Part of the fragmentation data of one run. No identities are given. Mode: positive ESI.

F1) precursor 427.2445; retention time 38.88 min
185.118:100 427.243:35 71.084:20 199.006:19 57.069:10 167.096:9 139.110:4 97.068:3 95.087:3

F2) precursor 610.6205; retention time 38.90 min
565.566:100 355.073:44 310.308:42 282.281:42 309.326:14 281.300:12 281.055:10 327.336:10 299.300:10 266.994:10

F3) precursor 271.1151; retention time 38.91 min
148.087:100 80.948:18

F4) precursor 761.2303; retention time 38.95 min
344.008:100 284.047:73 415.035:71 355.079:66 297.080:60 283.038:44 222.087:39 328.967:32 221.078:26 73.052:22

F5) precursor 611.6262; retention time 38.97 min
566.567:100 356.068:37 311.307:27 282.282:18 310.324:14 221.087:12 281.286:11 310.308:9 283.293:8 147.067:6

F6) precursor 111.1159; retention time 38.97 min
57.938:100 81.046:25 83.936:19 59.936:11 54.034:5

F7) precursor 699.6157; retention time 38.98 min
699.622:100 681.550:99 281.841:95 429.289:78 552.470:44 440.347:40

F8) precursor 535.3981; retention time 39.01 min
379.253:100 517.462:88 219.221:19

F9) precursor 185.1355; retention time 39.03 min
98.962:100 57.938:86 58.945:29 99.969:28 114.956:22 115.964:14 84.946:12 126.968:12 85.941:7 74.938:5

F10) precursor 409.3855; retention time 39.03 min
409.381:100 161.125:56 95.087:19 175.150:13 147.119:12 80.952:11 81.071:9 219.207:7 159.113:6

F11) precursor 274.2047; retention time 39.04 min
201.047:100 256.262:35 173.050:13 88.077:13 70.067:11 106.086:10 77.040:8 57.073:7 230.249:5 128.063:4

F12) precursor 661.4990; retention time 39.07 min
244.063:100

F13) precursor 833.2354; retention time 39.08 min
355.070:100 281.045:68 267.005:54 341.016:38 356.059:32 221.078:29 73.049:22 356.075:19

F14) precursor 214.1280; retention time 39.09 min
197.090:100 198.099:66 169.082:34 212.108:21 95.080:17 170.074:15 156.055:14 151.058:14 57.074:11 70.069:10

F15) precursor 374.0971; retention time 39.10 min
338.325:100 188.024:45 269.989:18 95.053:11

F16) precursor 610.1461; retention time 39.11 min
355.070:100 266.997:36 281.050:28 221.084:23 400.980:17 147.064:9 415.041:8 326.966:7 73.049:6 489.058:5

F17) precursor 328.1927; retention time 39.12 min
98.984:100 184.970:53 216.034:47 153.062:30 153.073:18 80.975:18 210.103:14 80.954:13 77.037:4

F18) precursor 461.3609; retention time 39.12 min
119.085:100 120.091:60 416.233:30 135.080:27 461.362:26 107.088:22 149.022:22 183.091:16 282.153:15 91.057:13

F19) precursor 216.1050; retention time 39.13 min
126.091:100 198.114:78 86.100:35 70.068:30 110.062:25 188.092:16 71.052:13 92.906:11 170.094:10 84.086:7

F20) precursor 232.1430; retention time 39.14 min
214.112:100 214.145:32 70.067:29 80.952:17 142.085:13 190.104:12 71.052:11 108.080:9 133.103:7 168.103:6

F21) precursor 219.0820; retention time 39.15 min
201.130:100 203.138:31 82.943:30 119.082:25 183.125:25 91.056:24 85.085:20 175.140:14 80.049:10 70.067:5

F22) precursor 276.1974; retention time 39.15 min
171.117:100 160.040:35 258.165:34 202.053:30 87.064:26 115.094:15 203.049:15 70.067:12 59.038:11 218.078:10

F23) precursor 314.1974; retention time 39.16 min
281.040:100 265.021:62 281.054:45 80.947:29 256.061:26 248.981:26 183.112:15 123.084:12 236.098:8 107.071:6

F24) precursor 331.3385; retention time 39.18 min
98.984:100 80.972:12

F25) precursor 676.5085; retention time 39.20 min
256.828:100 283.261:84 71.084:32

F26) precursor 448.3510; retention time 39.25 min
149.022:100 150.026:35 167.035:13 142.892:5 57.073:3

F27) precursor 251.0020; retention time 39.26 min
193.123:100 59.053:94 98.980:72 80.950:34 205.137:33 152.060:32 80.974:31 145.081:28 209.115:25 107.091:24

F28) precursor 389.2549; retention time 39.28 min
356.062:100 267.999:64 389.251:56 266.997:32 251.970:28 73.049:20 372.115:17 249.993:17 250.966:10 281.048:9

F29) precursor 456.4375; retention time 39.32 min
227.202:100 256.253:51 256.265:23 282.266:17 95.089:11 184.883:10 112.087:8 102.130:8 88.073:5 157.082:3

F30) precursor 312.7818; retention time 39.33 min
80.949:100 253.128:41 149.026:25 85.103:24 91.060:22 148.087:19 57.072:16 137.093:12 147.084:6 97.067:5

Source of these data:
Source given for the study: vinegar
Instrument: Agilent 5977B,  TripleTOF5600
Material: commercial vinegar
Data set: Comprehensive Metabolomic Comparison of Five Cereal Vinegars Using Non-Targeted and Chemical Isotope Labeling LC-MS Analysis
